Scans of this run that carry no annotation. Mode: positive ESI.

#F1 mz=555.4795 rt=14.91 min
{[282.1541, 27.3];[298.2802, 89.4];[299.3504, 21.5];[300.1232, 14.2];[301.1444, 21.4];[449.1973, 15.3];[467.2364, 29.6];[511.2372, 100.0];[534.9490, 14.1];[536.2242, 18.7]}

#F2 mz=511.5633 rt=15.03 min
{[283.1420, 43.5];[324.2999, 26.7];[326.2098, 25.4];[327.0516, 22.1];[379.1134, 32.9];[405.2497, 35.5];[423.2249, 31.9];[467.1741, 100.0];[468.2075, 31.5];[493.2037, 35.4]}

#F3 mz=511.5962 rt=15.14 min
{[256.2719, 21.1];[283.1407, 64.8];[301.0704, 36.0];[327.0936, 35.4];[328.1125, 28.8];[467.2070, 100.0];[491.8977, 26.5];[494.7883, 18.5];[495.1713, 25.9];[496.3225, 21.9]}

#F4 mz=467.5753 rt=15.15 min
{[283.1303, 66.3];[317.1072, 68.6];[327.6798, 43.1];[335.0854, 43.4];[339.0804, 54.6];[405.1686, 46.6];[421.2057, 43.8];[423.0995, 65.4];[444.9128, 61.4];[451.1978, 100.0]}

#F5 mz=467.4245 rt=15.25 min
{[239.1214, 100.0];[263.1158, 37.4];[283.0932, 52.2];[317.1104, 25.6];[335.1085, 46.7];[405.1968, 24.9];[421.2134, 28.6];[423.1450, 76.2];[424.1687, 34.5];[451.2316, 45.6]}

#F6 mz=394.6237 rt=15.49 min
{[134.1048, 100.0];[135.0623, 8.4];[282.2058, 8.4];[322.2490, 29.3];[323.2360, 37.8];[324.2347, 6.2]}

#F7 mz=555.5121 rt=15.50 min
{[327.2147, 19.5];[371.1350, 29.7];[405.1903, 24.1];[424.1468, 19.4];[467.2250, 30.7];[493.2722, 24.3];[495.4586, 18.8];[497.3594, 21.4];[511.2014, 100.0];[512.1218, 21.0]}

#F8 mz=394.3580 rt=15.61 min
{[134.1207, 21.0];[199.1230, 9.6];[211.0819, 8.9];[251.1596, 7.9];[267.1459, 20.4];[268.1392, 100.0];[269.1168, 41.0];[322.2367, 8.1];[323.2138, 11.2];[335.2216, 14.9]}

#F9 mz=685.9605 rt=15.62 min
{[449.0532, 22.5];[455.0218, 21.7];[511.3344, 50.0];[537.3970, 25.6];[555.2220, 55.9];[597.2404, 22.8];[599.2061, 100.0];[600.1866, 42.2];[601.1863, 29.3];[625.1495, 34.6]}

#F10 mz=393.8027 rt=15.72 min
{[134.0920, 98.6];[199.1033, 10.1];[211.0616, 9.3];[267.1611, 29.6];[268.1564, 100.0];[269.1711, 41.3];[322.2076, 29.7];[323.2304, 34.1];[335.2413, 11.4];[336.2805, 10.9]}

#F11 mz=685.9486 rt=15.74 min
{[493.2339, 5.5];[597.3594, 8.1];[599.2441, 100.0];[600.2388, 24.3];[601.1315, 6.7];[625.2015, 12.9];[643.3051, 23.2];[667.3442, 8.1];[669.2755, 7.6];[683.3687, 8.0]}

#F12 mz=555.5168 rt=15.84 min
{[327.2321, 19.1];[371.1640, 35.8];[423.1267, 28.8];[449.1292, 45.7];[467.1964, 44.5];[493.1587, 32.0];[511.1608, 100.0];[512.2437, 23.7];[537.3104, 28.6];[539.3656, 20.6]}

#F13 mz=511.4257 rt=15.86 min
{[283.0656, 18.6];[287.0711, 15.4];[327.1230, 40.7];[380.1225, 17.9];[449.2306, 58.5];[450.0673, 15.8];[467.2603, 100.0];[468.2608, 19.3];[493.2378, 29.4];[509.2387, 22.4]}

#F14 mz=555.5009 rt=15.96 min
{[393.1156, 13.2];[405.2861, 37.8];[423.1650, 16.2];[449.1860, 32.4];[467.2266, 20.0];[511.1760, 100.0];[511.2842, 24.5];[512.1625, 14.5];[513.6780, 12.4];[536.3660, 12.7]}

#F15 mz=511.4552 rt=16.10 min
{[240.9907, 21.9];[256.2276, 17.0];[283.0227, 23.7];[283.2688, 31.6];[367.1432, 19.8];[379.0965, 27.4];[423.1775, 29.2];[461.3969, 16.1];[467.2007, 100.0];[468.2606, 23.0]}

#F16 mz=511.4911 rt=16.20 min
{[283.0977, 37.9];[284.2073, 16.8];[327.1562, 20.1];[335.0621, 25.0];[361.2064, 19.4];[382.9838, 16.5];[405.1788, 14.4];[423.1652, 17.4];[467.1976, 100.0];[468.0675, 33.0]}

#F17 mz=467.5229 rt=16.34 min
{[239.0468, 29.3];[283.2133, 71.2];[317.2328, 45.0];[335.0346, 25.4];[341.1428, 28.0];[385.2088, 26.3];[420.9756, 27.9];[423.2053, 100.0];[424.1901, 42.5];[449.2739, 33.5]}

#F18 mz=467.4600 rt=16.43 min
{[196.1010, 100.0];[239.0629, 84.2];[240.1777, 27.3];[283.0500, 64.7];[326.1187, 28.3];[405.1575, 24.4];[421.3210, 47.1];[423.1067, 73.7];[449.3010, 39.5];[451.2797, 62.5]}

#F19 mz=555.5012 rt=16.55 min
{[301.2228, 12.1];[327.1491, 24.3];[371.2205, 19.0];[405.1542, 24.6];[455.3032, 13.1];[493.3538, 16.5];[511.1650, 100.0];[511.3482, 19.7];[512.2158, 20.1];[537.0717, 13.6]}

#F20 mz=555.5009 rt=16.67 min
{[327.1757, 14.3];[361.1004, 19.8];[379.0835, 12.1];[421.1905, 13.3];[468.3036, 14.3];[493.1341, 22.6];[494.3175, 17.6];[511.2078, 100.0];[512.0430, 11.8];[512.2965, 21.7]}

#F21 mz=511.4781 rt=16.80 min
{[283.1738, 72.1];[327.1007, 33.7];[349.1155, 16.6];[375.1825, 14.2];[405.1971, 26.4];[423.1906, 17.5];[467.2303, 100.0];[468.2333, 32.1];[493.1526, 15.9];[495.3372, 24.1]}

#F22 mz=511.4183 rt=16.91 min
{[258.9396, 10.2];[272.2719, 20.2];[313.2437, 10.1];[327.1459, 19.0];[379.1566, 18.1];[423.1385, 18.0];[467.1860, 100.0];[467.3481, 9.3];[468.3607, 9.5];[493.3356, 11.6]}

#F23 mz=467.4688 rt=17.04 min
{[238.9753, 75.0];[335.0286, 20.1];[337.1075, 27.2];[348.1804, 30.7];[354.9758, 24.4];[355.1649, 23.8];[379.1538, 20.7];[419.0847, 25.2];[423.1570, 100.0];[450.3500, 34.3]}

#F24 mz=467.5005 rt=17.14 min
{[198.9468, 34.2];[239.1095, 51.3];[337.1082, 26.3];[338.6578, 48.1];[370.0533, 25.2];[420.8936, 26.2];[421.3315, 32.6];[423.1442, 100.0];[450.4428, 36.8];[451.2365, 33.9]}

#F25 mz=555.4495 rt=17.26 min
{[287.3046, 25.8];[349.4292, 22.3];[371.1721, 21.1];[420.2405, 22.6];[423.1518, 27.9];[449.1232, 24.9];[493.1475, 30.1];[511.2426, 100.0];[512.1868, 31.8];[537.3193, 24.8]}

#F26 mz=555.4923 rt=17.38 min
{[299.0748, 24.0];[327.0291, 46.2];[327.2149, 29.5];[361.0527, 33.6];[467.1823, 42.5];[493.1638, 42.8];[511.2203, 100.0];[512.2288, 27.9];[538.4904, 58.2];[539.4469, 25.1]}

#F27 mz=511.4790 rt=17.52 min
{[239.1368, 52.1];[256.1781, 51.3];[284.1746, 24.8];[327.1682, 34.9];[338.1480, 41.1];[449.1570, 67.4];[467.1331, 100.0];[468.8344, 24.5];[469.0770, 28.3];[494.5218, 47.1]}

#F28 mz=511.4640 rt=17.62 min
{[327.1831, 30.3];[369.0218, 20.0];[371.2672, 27.0];[379.2751, 22.7];[405.0743, 20.1];[423.1160, 42.2];[449.1257, 21.8];[465.1997, 32.0];[467.1949, 100.0];[495.2749, 20.9]}

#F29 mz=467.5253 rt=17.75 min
{[237.1786, 58.7];[283.1428, 60.4];[335.0676, 62.0];[337.0836, 62.8];[339.1290, 59.2];[355.0192, 89.2];[405.2031, 60.8];[423.1320, 100.0];[445.2740, 48.9];[451.2681, 68.8]}

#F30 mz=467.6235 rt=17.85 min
{[239.0612, 34.2];[300.1478, 40.5];[327.1485, 41.3];[337.1400, 100.0];[338.1031, 40.7];[339.0896, 77.3];[406.2886, 42.0];[423.1747, 36.0];[446.2940, 40.6];[451.2617, 37.0]}

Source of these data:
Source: Fungi
Instrument: amaZon X
Study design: Crude extracts of many fungal strains isolated from plant root endosphere were profiled by UPLC-ESI-MS/MS for chemotaxonomy. Each run is a different strain in pure culture.
Preparation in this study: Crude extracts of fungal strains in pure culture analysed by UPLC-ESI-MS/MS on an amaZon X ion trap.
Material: crude extract of pure fungal culture
Setting: root endosphere isolate
Method: UPLC-ESI-MS/MS, amaZon X
Project: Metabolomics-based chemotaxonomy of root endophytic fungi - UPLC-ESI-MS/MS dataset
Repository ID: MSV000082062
